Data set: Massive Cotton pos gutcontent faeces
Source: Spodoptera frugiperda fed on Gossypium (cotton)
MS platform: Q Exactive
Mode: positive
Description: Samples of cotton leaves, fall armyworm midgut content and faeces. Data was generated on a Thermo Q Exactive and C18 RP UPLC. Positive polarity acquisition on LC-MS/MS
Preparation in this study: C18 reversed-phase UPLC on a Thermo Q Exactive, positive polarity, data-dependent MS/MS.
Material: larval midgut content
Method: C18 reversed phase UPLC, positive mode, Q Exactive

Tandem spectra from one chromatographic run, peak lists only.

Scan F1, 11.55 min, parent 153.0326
dominant (> 33 %)	89.002; 112.018
intermediate (8–33 %)	79.997; 88.005; 98.008; 100.014; 117.960; 130.017; 135.970; 140.975
minor (≤ 8 %)	70.992; 79.000; 88.024; 91.009; 92.007; 100.011; 101.011; 102.022; 111.021; 111.969; 115.964; 118.968

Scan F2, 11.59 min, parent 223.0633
dominant (> 33 %)	176.980; 199.996; 223.064
intermediate (8–33 %)	149.023; 158.971; 170.114; 207.032
minor (≤ 8 %)	73.047; 179.119; 181.986; 192.909; 194.991; 195.114; 205.157; 209.012

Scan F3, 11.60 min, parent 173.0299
dominant (> 33 %)	122.020; 132.004; 150.014
intermediate (8–33 %)	130.967; 148.977; 173.030
minor (≤ 8 %)	58.988; 76.988; 83.933; 86.097; 89.940; 99.004; 104.009; 105.935; 128.951; 131.930; 131.970; 137.037; 141.031; 145.036; 149.941; 149.980; 159.848

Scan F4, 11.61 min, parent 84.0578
dominant (> 33 %)	56.050; 84.056

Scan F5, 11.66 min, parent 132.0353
dominant (> 33 %)	88.005; 89.003
intermediate (8–33 %)	79.000; 79.019; 79.997; 97.010; 115.964
minor (≤ 8 %)	86.097; 91.009; 98.008; 100.014; 111.020; 112.018; 116.972; 117.960

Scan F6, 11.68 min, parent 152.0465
dominant (> 33 %)	88.005; 111.021
intermediate (8–33 %)	79.000; 79.018; 88.024; 97.010; 115.964; 133.975; 138.980
minor (≤ 8 %)	69.994; 91.009; 100.014; 116.972; 129.020

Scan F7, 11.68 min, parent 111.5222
dominant (> 33 %)	88.005; 89.003
intermediate (8–33 %)	79.000; 79.997; 97.010
minor (≤ 8 %)	56.965; 79.018; 80.035; 98.008

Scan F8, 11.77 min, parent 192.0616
dominant (> 33 %)	128.020
intermediate (8–33 %)	100.025; 110.009; 146.030; 151.036
minor (≤ 8 %)	68.983; 82.014; 86.993; 96.996; 118.984; 123.964; 169.034

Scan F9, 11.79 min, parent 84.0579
dominant (> 33 %)	56.050; 84.056
minor (≤ 8 %)	78.948

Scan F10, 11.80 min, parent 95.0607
dominant (> 33 %)	72.029
intermediate (8–33 %)	63.023; 71.030
minor (≤ 8 %)	62.024; 67.055; 81.034; 83.038; 84.012

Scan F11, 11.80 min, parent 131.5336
dominant (> 33 %)	88.005
intermediate (8–33 %)	79.000; 97.010; 115.964
minor (≤ 8 %)	79.018; 80.918; 111.020; 116.972; 122.020; 128.877

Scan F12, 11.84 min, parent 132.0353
dominant (> 33 %)	88.005; 89.003
intermediate (8–33 %)	79.000; 79.997; 97.010; 98.008; 115.964; 117.960
minor (≤ 8 %)	79.018; 100.015; 111.021; 112.018; 116.972

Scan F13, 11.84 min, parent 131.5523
dominant (> 33 %)	88.005
intermediate (8–33 %)	79.000; 97.010; 115.964
minor (≤ 8 %)	79.019; 100.015; 111.021; 116.972

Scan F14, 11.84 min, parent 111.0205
dominant (> 33 %)	88.005
intermediate (8–33 %)	79.000
minor (≤ 8 %)	56.965; 69.994; 79.018; 97.010

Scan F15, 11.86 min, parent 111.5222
dominant (> 33 %)	88.005; 89.003
intermediate (8–33 %)	79.000; 79.997; 97.010
minor (≤ 8 %)	56.965; 60.045; 69.994; 79.019; 89.040; 91.006; 98.008

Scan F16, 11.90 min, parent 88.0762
dominant (> 33 %)	60.045
intermediate (8–33 %)	70.066; 88.076
minor (≤ 8 %)	71.013; 71.050

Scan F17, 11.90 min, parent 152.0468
dominant (> 33 %)	88.005; 111.021
intermediate (8–33 %)	79.000; 79.018; 97.010; 115.964; 138.980
minor (≤ 8 %)	69.994; 91.009; 100.014; 116.972; 129.020; 133.975

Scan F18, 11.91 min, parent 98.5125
dominant (> 33 %)	54.972; 56.050; 57.045; 95.088

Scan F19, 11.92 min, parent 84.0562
dominant (> 33 %)	56.050; 84.056
minor (≤ 8 %)	75.904

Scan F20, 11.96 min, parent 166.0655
dominant (> 33 %)	84.012; 102.022; 142.967
intermediate (8–33 %)	115.964; 120.033; 120.081; 125.038; 143.049
minor (≤ 8 %)	61.937; 113.999; 122.985; 152.157

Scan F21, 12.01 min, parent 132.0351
dominant (> 33 %)	88.005; 89.003
intermediate (8–33 %)	79.000; 79.019; 97.010; 98.008; 100.014; 115.964; 117.960
minor (≤ 8 %)	54.978; 79.997; 91.009; 111.021; 112.018; 118.968

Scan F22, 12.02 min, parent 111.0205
dominant (> 33 %)	79.000; 88.005
intermediate (8–33 %)	97.010
minor (≤ 8 %)	56.966; 74.057; 77.999

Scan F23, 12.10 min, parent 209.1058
dominant (> 33 %)	72.045; 173.074; 192.069
intermediate (8–33 %)	84.960; 96.996; 117.960; 120.048; 138.058; 191.085
minor (≤ 8 %)	78.985; 79.055; 93.070; 143.997; 145.079; 146.063; 150.022; 164.073; 181.101; 185.997

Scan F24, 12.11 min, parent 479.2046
dominant (> 33 %)	435.215
intermediate (8–33 %)	417.203; 479.206
minor (≤ 8 %)	54.956; 61.049; 78.897; 90.953; 150.100; 169.016; 170.011; 171.031; 174.006; 181.016; 183.032; 187.026; 188.022; 205.052; 209.047; 221.226; 223.063; 223.882; 238.073; 239.032; 244.103; 254.032; 255.064; 267.063; 289.245; 293.811; 305.141; 333.134; 336.134; 362.148

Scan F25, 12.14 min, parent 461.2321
dominant (> 33 %)	314.179; 315.163; 332.190; 333.174; 399.232; 400.216; 461.237
intermediate (8–33 %)	142.018; 160.028; 288.163; 306.174; 330.173; 355.205; 373.214; 381.221; 382.204; 417.207; 417.242
minor (≤ 8 %)	62.003; 89.863; 92.907; 124.008; 193.178; 211.804; 312.163; 314.061; 316.158; 356.189; 399.410; 400.190

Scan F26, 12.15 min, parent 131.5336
dominant (> 33 %)	88.005
intermediate (8–33 %)	79.000; 97.010; 115.964
minor (≤ 8 %)	79.018; 92.874; 111.020; 112.112; 116.972

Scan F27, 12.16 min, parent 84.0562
dominant (> 33 %)	56.050; 84.056
minor (≤ 8 %)	60.980

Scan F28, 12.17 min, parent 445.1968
dominant (> 33 %)	427.257; 445.197
intermediate (8–33 %)	151.048; 152.032; 169.058; 298.215; 428.242
minor (≤ 8 %)	59.061; 84.081; 123.053; 124.037; 280.204; 299.185; 316.214; 317.211; 324.216; 366.230; 371.160; 384.240; 387.155; 399.192; 400.246; 402.252; 410.231; 415.150

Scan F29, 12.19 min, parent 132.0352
dominant (> 33 %)	88.005; 89.003
intermediate (8–33 %)	79.000; 79.997; 97.010; 98.008; 111.021; 115.964
minor (≤ 8 %)	79.018; 86.097; 91.009; 100.014; 112.018; 116.972; 117.960; 118.967

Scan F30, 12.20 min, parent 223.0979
dominant (> 33 %)	149.023; 177.055; 195.114
intermediate (8–33 %)	176.980; 199.997
minor (≤ 8 %)	86.061; 109.102; 158.972; 181.987; 186.882; 199.950

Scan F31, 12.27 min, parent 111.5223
dominant (> 33 %)	88.005; 89.003
intermediate (8–33 %)	79.000; 79.997; 97.010
minor (≤ 8 %)	56.966; 79.019; 89.040; 98.008

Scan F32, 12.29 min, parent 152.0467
dominant (> 33 %)	88.005; 111.021
intermediate (8–33 %)	79.000; 79.018; 97.010; 100.014; 115.964; 133.975; 138.980
minor (≤ 8 %)	69.994; 91.009; 116.972; 129.020

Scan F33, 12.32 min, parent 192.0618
dominant (> 33 %)	128.020
intermediate (8–33 %)	110.009; 146.030; 151.035
minor (≤ 8 %)	68.983; 72.045; 82.014; 86.993; 96.996; 100.025; 118.984; 123.965; 169.035

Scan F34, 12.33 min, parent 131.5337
dominant (> 33 %)	88.005
intermediate (8–33 %)	79.000; 79.018; 97.010; 115.964
minor (≤ 8 %)	64.059; 64.952; 69.994; 79.079; 97.105; 103.049; 111.020; 129.920

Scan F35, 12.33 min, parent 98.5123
dominant (> 33 %)	57.045; 93.050

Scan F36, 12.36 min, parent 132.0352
dominant (> 33 %)	88.005; 89.003
intermediate (8–33 %)	79.000; 79.997; 97.010; 98.008; 111.021; 112.018; 115.964; 117.960
minor (≤ 8 %)	79.018; 91.009; 100.014; 116.972

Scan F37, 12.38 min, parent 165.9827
dominant (> 33 %)	84.012; 102.022; 142.967
intermediate (8–33 %)	120.033; 120.081; 121.987; 125.038; 165.983
minor (≤ 8 %)	83.931; 115.965; 122.916; 124.956; 137.014; 158.966; 161.914

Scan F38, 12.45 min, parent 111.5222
dominant (> 33 %)	88.005; 89.002
intermediate (8–33 %)	78.999; 79.997; 97.010; 98.008
minor (≤ 8 %)	56.965; 79.018; 80.035; 91.006; 100.011

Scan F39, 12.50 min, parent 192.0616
dominant (> 33 %)	128.020
intermediate (8–33 %)	110.009; 146.030; 151.035
minor (≤ 8 %)	68.983; 72.045; 82.014; 86.993; 96.996; 100.025; 118.984; 119.049; 123.965; 150.021

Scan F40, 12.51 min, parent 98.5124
dominant (> 33 %)	51.050; 56.050; 57.045; 63.032; 70.066; 95.014
